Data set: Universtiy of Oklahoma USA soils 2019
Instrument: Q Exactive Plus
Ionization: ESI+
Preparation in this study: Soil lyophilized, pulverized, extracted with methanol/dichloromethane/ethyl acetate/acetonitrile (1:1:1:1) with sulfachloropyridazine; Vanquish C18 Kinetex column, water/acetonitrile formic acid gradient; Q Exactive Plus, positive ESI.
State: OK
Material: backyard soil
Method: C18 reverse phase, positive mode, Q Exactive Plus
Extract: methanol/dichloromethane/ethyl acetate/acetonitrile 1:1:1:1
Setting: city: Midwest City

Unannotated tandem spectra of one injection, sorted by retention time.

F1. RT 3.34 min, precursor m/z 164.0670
56.9655   4% / 72.0813   10%
81.9454   4% / 82.0142   20%
100.0246   100% / 117.9662   6%
118.0351   21% / 123.0401   15%
128.0811   11% / 139.9819   3%
140.0296   4% / 140.9824   14%
141.0247   47% / 141.0508   3%

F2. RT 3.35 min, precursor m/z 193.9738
56.9655   5% / 58.0658   25%
72.0812   2% / 107.0493   20%
135.0440   100%

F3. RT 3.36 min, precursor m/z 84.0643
56.0502   100% / 57.0706   41%
60.9584   4% / 67.0549   4%

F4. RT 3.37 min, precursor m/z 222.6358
72.0813   17% / 158.9695   6%
174.9846   5% / 176.9803   100%
181.9857   7% / 194.9909   12%
199.9963   69%

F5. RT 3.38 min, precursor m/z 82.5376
53.0392   4% / 55.0549   100%
56.9655   33% / 57.0593   3%
71.0296   44% / 80.0351   6%

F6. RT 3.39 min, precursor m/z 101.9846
56.9655   100% / 70.0131   14%
79.0184   47% / 88.0236   20%

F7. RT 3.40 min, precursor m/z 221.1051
84.9601   3% / 90.9770   35%
156.9742   13% / 174.9848   100%
179.9904   8% / 198.0009   44%

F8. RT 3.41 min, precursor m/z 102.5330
56.9655   100% / 70.0132   11%
79.0184   40% / 88.0235   17%

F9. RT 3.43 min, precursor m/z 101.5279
56.9655   100% / 70.0131   18%
79.0183   55% / 88.0235   17%

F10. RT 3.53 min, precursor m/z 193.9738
56.9655   2% / 58.0658   26%
107.0494   17% / 135.0440   100%

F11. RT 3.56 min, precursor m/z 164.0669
56.9656   3% / 81.9455   3%
82.0142   19% / 84.9602   7%
100.0246   100% / 117.9662   7%
118.0351   24% / 120.1018   3%
123.0402   12% / 139.9818   4%
140.0297   4% / 140.9823   14%
141.0246   39% / 164.0699   3%

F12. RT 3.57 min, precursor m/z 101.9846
56.9655   100% / 70.0131   17%
79.0184   53% / 88.0236   25%

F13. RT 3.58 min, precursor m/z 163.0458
56.9654   4% / 80.9455   25%
84.9602   8% / 98.9555   7%
105.0340   3% / 116.9663   39%
122.0190   7% / 138.0341   8%
139.9820   68% / 140.0297   100%
163.0457   54%

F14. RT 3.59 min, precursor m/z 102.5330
56.9655   100% / 70.0131   12%
79.0184   40% / 88.0236   16%

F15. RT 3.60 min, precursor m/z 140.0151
56.9655   28% / 57.9356   2%
74.0969   100% / 80.9456   7%
98.9558   3% / 114.0890   8%
116.9654   23% / 116.9724   8%

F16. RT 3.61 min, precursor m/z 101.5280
56.9655   100% / 70.0131   19%
79.0183   54% / 88.0235   15%

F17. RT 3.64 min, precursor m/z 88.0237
60.0449   12% / 70.0657   100%
71.0133   39% / 77.0995   5%

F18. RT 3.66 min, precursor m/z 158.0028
56.9654   5% / 78.9975   25%
97.0079   69% / 106.9922   58%
120.0237   4% / 125.0025   100%
130.0079   9% / 148.0182   10%
158.0028   3%

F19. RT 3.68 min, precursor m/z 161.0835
56.9655   32% / 60.9583   6%
72.9377   5% / 78.9503   7%
81.0702   4% / 84.9599   20%
97.9915   3% / 101.8573   3%
113.9635   5% / 114.9708   16%
120.0235   6% / 137.9866   26%
138.0340   100% / 161.0833   3%

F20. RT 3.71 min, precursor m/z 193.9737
58.0658   25% / 107.0493   18%
135.0439   100%

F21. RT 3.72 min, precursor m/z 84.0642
56.0502   100% / 57.0705   3%
60.9584   3%

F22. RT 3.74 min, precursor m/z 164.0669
56.9656   3% / 82.0142   18%
84.9599   3% / 100.0246   100%
116.9663   3% / 117.9662   11%
118.0351   32% / 118.0647   3%
123.0402   13% / 139.9820   3%
140.0302   9% / 140.9819   13%
141.0245   43% / 141.0506   3%

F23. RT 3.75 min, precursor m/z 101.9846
56.9655   100% / 70.0130   13%
79.0183   49% / 88.0235   22%

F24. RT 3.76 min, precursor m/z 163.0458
80.9455   18% / 84.9601   7%
98.9557   6% / 105.0337   4%
116.9663   34% / 122.0195   6%
138.0339   8% / 139.9820   56%
140.0296   100% / 163.0456   50%

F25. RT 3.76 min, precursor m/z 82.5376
55.0550   72% / 56.9655   100%
58.9616   13% / 71.0296   96%
80.0348   20%

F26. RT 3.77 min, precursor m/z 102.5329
56.9655   100% / 70.0131   12%
79.0184   46% / 88.0235   21%

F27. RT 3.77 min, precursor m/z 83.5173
53.0234   20% / 55.0550   22%
56.0502   100%

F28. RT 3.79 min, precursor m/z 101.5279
56.9654   100% / 70.0131   18%
79.0183   53% / 88.0235   16%

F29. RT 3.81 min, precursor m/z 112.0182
56.9655   45% / 61.0404   18%
62.0712   4% / 64.0042   4%
68.0081   42% / 70.9421   5%
77.0133   100% / 86.0185   41%
88.0045   8% / 89.0023   81%
94.0656   4% / 95.0243   5%
98.0077   63% / 100.0291   6%

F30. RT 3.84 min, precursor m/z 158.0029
56.9654   5% / 78.9975   23%
97.0079   61% / 106.9921   58%
112.0757   2% / 112.1122   2%
120.0236   6% / 125.0025   100%
130.0078   9% / 148.0184   9%
158.0024   3%

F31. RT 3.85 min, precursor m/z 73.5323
51.6551   6% / 54.0210   6%
54.1157   6% / 56.0502   100%
57.0341   30%

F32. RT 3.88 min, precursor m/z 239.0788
81.0703   3% / 84.9603   12%
192.9116   3% / 198.0013   22%
210.9231   3% / 213.9372   4%
216.0114   17% / 236.2072   3%
239.0783   100%

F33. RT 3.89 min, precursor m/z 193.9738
58.0658   23% / 107.0494   19%
135.0440   100%

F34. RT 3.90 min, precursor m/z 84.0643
56.0502   100%

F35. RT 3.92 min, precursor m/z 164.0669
58.0659   3% / 81.9458   2%
82.0143   18% / 100.0246   100%
116.9665   4% / 117.9659   6%
118.0350   25% / 120.1022   3%
123.0403   15% / 140.0301   8%
140.9821   11% / 141.0245   41%
141.0330   5% / 141.0504   3%

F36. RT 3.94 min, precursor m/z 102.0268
56.9655   100% / 70.0130   11%
79.0183   50% / 88.0235   23%

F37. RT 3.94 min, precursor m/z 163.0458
56.9654   3% / 80.9455   16%
84.9602   6% / 98.9560   4%
105.0336   4% / 116.9662   26%
122.0189   7% / 138.0343   8%
139.9820   40% / 140.0296   100%
163.0456   50%

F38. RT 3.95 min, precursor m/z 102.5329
56.9655   100% / 70.0131   12%
79.0183   42% / 88.0235   18%

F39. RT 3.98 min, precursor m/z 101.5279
56.9655   100% / 70.0131   18%
79.0183   54% / 88.0235   17%

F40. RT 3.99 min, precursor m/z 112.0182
56.9655   50% / 61.0403   24%
68.0081   33% / 77.0133   100%
79.9970   6% / 84.0811   8%
86.0186   27% / 88.9526   7%
89.0023   98% / 98.0075   55%

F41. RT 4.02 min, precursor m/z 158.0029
56.9655   6% / 78.9975   23%
97.0079   62% / 106.9922   58%
112.0760   2% / 120.0235   6%
125.0025   100% / 130.0079   10%
148.0184   9% / 158.0030   2%

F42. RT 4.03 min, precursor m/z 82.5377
55.0549   60% / 56.0500   32%
56.9655   100% / 71.0297   92%

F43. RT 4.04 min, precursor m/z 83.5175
52.2959   19% / 53.0833   19%
56.0502   100% / 71.4180   28%
71.4213   34% / 80.2120   24%

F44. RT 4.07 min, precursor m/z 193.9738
58.0658   27% / 107.0493   16%
135.0440   100%

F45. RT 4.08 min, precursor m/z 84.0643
56.0502   100%

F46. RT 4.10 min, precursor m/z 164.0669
82.0143   15% / 100.0246   100%
116.9670   2% / 117.9661   6%
118.0350   24% / 120.1021   3%
123.0402   17% / 140.0297   4%
140.9823   9% / 141.0247   34%

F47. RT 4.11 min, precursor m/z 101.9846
56.9655   100% / 70.0131   16%
79.0184   51% / 88.0236   26%

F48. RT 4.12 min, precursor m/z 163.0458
80.9456   10% / 84.9602   4%
98.9563   3% / 105.0339   3%
116.9663   17% / 117.0702   3%
122.0192   6% / 138.0342   5%
139.9820   34% / 140.0297   100%
145.0648   3% / 163.0459   48%

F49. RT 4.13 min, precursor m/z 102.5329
56.9655   100% / 70.0131   10%
79.0184   42% / 88.0236   22%

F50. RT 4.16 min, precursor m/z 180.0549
54.0345   7% / 56.9655   100%
97.9916   31% / 103.0070   2%
116.0020   15% / 139.0177   4%
156.9741   3% / 174.9847   19%

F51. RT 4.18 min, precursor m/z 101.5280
56.9655   100% / 70.0131   17%
79.0183   54% / 88.0235   17%

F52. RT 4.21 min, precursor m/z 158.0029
56.9655   7% / 78.9975   23%
97.0079   66% / 106.9921   60%
112.1120   3% / 115.0468   3%
120.0237   6% / 125.0025   100%
130.0078   10% / 148.0181   12%
158.0024   4%

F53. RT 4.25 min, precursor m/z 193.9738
58.0658   25% / 107.0493   20%
135.0440   100% / 138.0549   2%

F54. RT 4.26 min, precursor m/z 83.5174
56.0502   100% / 66.4525   20%
68.5558   24% / 80.4501   23%

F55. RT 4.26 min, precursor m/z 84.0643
54.9299   3% / 56.0502   100%

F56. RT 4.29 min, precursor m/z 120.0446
74.0604   7% / 91.0460   5%
94.9343   4% / 97.0078   7%
102.0916   100% / 120.0445   19%

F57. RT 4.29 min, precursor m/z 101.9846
56.9655   100% / 70.0131   14%
79.0183   52% / 88.0235   23%

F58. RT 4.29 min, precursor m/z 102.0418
56.9655   100% / 70.0131   14%
79.0183   52% / 88.0235   26%

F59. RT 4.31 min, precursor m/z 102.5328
56.9655   100% / 70.0131   13%
79.0184   46% / 88.0234   17%

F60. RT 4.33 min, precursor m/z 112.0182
56.9656   57% / 61.0404   23%
68.0079   38% / 70.0658   5%
73.0160   5% / 77.0132   100%
86.0185   24% / 88.0049   4%
88.0238   5% / 89.0024   74%
98.0075   54%
